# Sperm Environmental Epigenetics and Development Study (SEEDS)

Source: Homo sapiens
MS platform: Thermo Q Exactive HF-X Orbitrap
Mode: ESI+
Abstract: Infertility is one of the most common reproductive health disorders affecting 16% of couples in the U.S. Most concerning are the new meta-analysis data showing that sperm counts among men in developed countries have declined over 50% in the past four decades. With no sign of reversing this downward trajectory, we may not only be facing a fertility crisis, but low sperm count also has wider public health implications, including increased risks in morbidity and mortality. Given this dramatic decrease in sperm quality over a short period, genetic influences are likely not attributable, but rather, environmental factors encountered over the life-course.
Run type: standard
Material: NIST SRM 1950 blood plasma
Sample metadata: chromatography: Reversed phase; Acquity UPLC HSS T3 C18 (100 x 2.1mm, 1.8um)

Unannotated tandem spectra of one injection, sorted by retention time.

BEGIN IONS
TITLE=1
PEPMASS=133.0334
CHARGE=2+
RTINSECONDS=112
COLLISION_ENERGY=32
56.9425 89
56.9648 5
69.0339 6
70.0736 8
72.9371 53
74.9528 69
78.9973 14
81.0100 5
86.0961 39
86.9528 39
87.1001 88
88.9322 23
88.9685 59
89.9398 7
90.9477 45
93.0229 5
97.0078 13
100.9322 28
102.9479 25
104.9633 100
118.9429 65
122.9735 5
124.9915 8
136.9539 7
137.0141 5
143.0021 8
169.4584 5
224.8439 4
END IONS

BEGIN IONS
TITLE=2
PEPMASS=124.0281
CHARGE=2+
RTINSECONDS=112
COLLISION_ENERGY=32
53.0025 4
53.0389 4
56.9650 94
68.0493 15
68.7532 5
69.0336 61
69.0421 8
71.9519 32
74.9755 9
81.0092 19
82.0736 5
88.9522 5
90.0150 57
96.0417 31
97.0270 5
99.0196 8
100.9080 5
100.9904 9
105.9341 22
111.0225 14
112.0385 19
132.0123 5
140.0350 24
142.9777 7
143.0016 100
155.6999 5
161.0121 89
179.0218 9
END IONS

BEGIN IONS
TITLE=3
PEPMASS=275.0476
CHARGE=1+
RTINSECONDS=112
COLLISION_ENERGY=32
62.9819 4
149.0187 100
275.0477 2
END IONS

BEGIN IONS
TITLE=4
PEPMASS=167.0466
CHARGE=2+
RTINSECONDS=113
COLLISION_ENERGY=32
55.9351 10
69.0340 10
71.9296 10
72.9376 10
84.9597 100
89.9404 12
90.0153 15
90.9477 15
91.9406 11
99.0033 29
102.9706 12
104.9482 13
105.9348 85
106.9643 15
106.9926 11
107.9508 9
111.0236 17
117.9354 12
121.0083 16
123.9455 26
125.0203 9
139.0181 24
143.0031 8
148.9763 11
149.0206 26
149.0463 8
149.9611 71
161.0133 10
END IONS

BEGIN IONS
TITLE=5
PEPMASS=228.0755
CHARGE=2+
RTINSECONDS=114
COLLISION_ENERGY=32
55.9346 6
90.0150 3
124.0285 7
133.0342 3
158.9770 3
159.9766 3
165.9009 3
183.9122 100
184.9154 2
185.9277 6
193.9801 2
196.9209 5
201.9227 34
203.9396 8
209.9281 5
211.9067 3
211.9924 4
213.9215 18
219.9332 6
229.9215 8
230.0007 23
END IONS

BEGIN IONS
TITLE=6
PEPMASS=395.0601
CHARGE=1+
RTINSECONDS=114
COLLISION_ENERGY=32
52.0097 13
71.9421 14
149.0189 66
182.9954 16
220.9717 63
258.9623 14
264.9988 36
291.0174 19
309.0229 100
326.9896 16
395.0565 24
END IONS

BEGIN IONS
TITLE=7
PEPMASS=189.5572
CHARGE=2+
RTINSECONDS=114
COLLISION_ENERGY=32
56.9651 32
84.9597 75
98.9752 9
100.9911 100
102.9705 5
119.0022 9
124.9911 8
128.9863 4
143.0016 38
161.0122 53
162.0159 3
170.9914 5
179.0228 21
END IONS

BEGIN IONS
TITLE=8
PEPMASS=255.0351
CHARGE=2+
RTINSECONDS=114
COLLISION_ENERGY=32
57.0699 37
100.5734 28
150.9886 53
159.9932 100
164.9003 58
168.9981 89
186.9270 28
361.5468 29
END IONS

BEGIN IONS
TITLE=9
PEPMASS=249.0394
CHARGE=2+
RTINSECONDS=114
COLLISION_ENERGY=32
84.9597 37
98.9873 21
100.0212 15
116.9631 61
134.9742 22
143.0127 32
158.9742 54
160.9894 34
161.0214 61
174.9004 27
176.9847 52
179.0230 19
189.0081 21
192.9095 36
203.0022 21
203.0498 100
204.9818 25
208.9560 21
221.0435 18
234.9513 93
261.4902 15
END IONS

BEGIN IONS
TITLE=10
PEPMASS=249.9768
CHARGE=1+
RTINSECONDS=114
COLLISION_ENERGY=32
55.4443 91
58.8517 100
60.6562 89
135.9449 96
161.9601 83
END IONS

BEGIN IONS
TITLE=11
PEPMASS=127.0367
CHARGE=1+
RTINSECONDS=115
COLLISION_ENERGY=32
84.0805 32
127.0391 100
END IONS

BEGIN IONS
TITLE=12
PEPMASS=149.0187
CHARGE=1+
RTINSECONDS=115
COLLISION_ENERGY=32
55.9344 21
62.9820 51
71.9296 15
72.9370 19
84.9596 32
89.9398 11
93.0130 14
105.9349 100
106.9916 44
111.0231 30
121.0091 14
121.0282 61
125.0032 15
131.9500 12
END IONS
